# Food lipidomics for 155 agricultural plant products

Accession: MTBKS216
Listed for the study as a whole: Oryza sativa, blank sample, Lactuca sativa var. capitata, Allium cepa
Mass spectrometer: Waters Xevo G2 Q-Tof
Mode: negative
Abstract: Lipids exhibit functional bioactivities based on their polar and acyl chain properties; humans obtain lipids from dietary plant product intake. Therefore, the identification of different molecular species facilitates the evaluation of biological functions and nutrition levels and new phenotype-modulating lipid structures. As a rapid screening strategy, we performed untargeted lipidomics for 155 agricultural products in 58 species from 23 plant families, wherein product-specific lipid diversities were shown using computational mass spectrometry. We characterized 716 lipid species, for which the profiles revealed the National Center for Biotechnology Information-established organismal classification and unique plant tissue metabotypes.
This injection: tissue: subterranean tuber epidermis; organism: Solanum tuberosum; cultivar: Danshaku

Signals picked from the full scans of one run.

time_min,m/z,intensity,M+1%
0.83,210.952,4.2e2,-
0.83,322.712,3.5e2,-
0.83,324.712,2.4e2,-
0.83,125.874,1.4e2,-
0.84,315.833,1.4e2,-
0.84,187.861,3.4e2,-
0.84,309.201,2.2e2,-
0.85,121.038,2.4e2,-
0.85,162.839,3.1e2,-
0.86,210.947,3.8e2,-
0.86,189.862,1.6e2,-
0.86,132.866,1.5e2,-
0.86,125.872,1.3e2,-
0.86,303.940,1.7e2,-
0.86,122.036,1.7e2,-
0.86,102.952,2.6e2,-
0.87,160.841,3.7e2,-
0.87,195.811,2.9e2,-
0.87,206.970,1.8e2,-
0.87,137.011,2.5e2,-
0.87,144.881,1.8e2,-
0.88,178.979,3.0e2,-
0.88,255.817,2.7e2,-
0.88,197.814,3.2e2,-
0.88,177.019,2.5e2,-
0.88,324.706,1.3e2,-
0.89,189.857,4.4e2,-
0.89,320.713,3.2e2,-
0.89,199.803,3.1e2,-
0.89,341.045,1.3e2,-
0.90,187.860,3.5e2,-
0.90,206.974,2.5e2,-
0.91,160.845,4.3e2,-
0.91,134.034,2.0e2,-
0.91,291.203,2.5e2,-
0.91,187.864,2.5e2,-
0.91,179.033,2.0e2,-
0.92,180.838,5.4e2,-
0.92,297.875,3.0e2,-
0.92,132.871,2.4e2,-
0.92,197.808,5.4e2,-
0.92,164.835,2.9e2,-
0.92,177.023,2.4e2,-
0.92,148.053,2.3e2,-
0.93,127.870,2.5e2,-
0.93,142.879,1.4e2,-
0.93,223.844,1.3e2,-
0.93,178.978,4.6e2,-
0.93,322.717,2.8e2,-
0.94,199.807,3.7e2,-
0.94,324.712,1.7e2,-
0.94,107.024,2.6e2,-
0.94,303.935,2.1e2,-
0.94,132.863,1.8e2,-
0.94,298.996,1.1e2,-
0.95,210.952,3.0e2,-
0.95,136.051,1.5e2,-
0.95,134.033,1.3e2,-
0.96,160.842,4.5e2,-
0.96,252.998,2.3e2,-
0.96,189.856,3.4e2,-
0.97,143.863,1.4e2,-
0.97,243.903,1.4e2,-
0.97,158.976,1.2e2,-
0.97,102.947,2.2e2,-
0.97,107.024,2.2e2,-
0.97,263.886,1.7e2,-
0.98,322.713,3.2e2,-
0.98,299.864,1.9e2,-
0.98,265.147,5.2e2,-
0.98,309.212,5.2e2,-
0.98,189.869,1.2e2,-
0.99,320.717,3.0e2,-
0.99,341.050,1.8e2,-
1.00,109.041,5.5e2,-
1.00,261.889,3.8e2,-
1.00,191.018,2.0e2,-
1.00,322.720,3.3e2,-
1.01,263.891,2.8e2,-
1.01,297.144,1.7e2,-
1.01,206.976,1.7e2,-
1.01,134.862,1.6e2,-
1.01,318.721,1.5e2,-
1.01,257.821,4.1e2,-
1.01,315.200,2.4e2,-
1.01,127.867,1.8e2,-
1.02,116.026,1.1e2,-
1.02,184.951,1.9e2,-
1.02,256.949,1.2e2,-
1.02,312.230,1.2e2,-
1.03,100.933,3.2e2,-
1.03,134.866,2.6e2,-
1.03,259.816,2.4e2,-
1.03,119.025,2.2e2,-
1.03,164.836,1.5e2,-
1.04,191.023,1.6e2,-
1.04,322.714,4.7e2,-
1.04,210.950,3.2e2,-
1.04,297.148,1.7e2,-
1.04,303.939,1.7e2,-
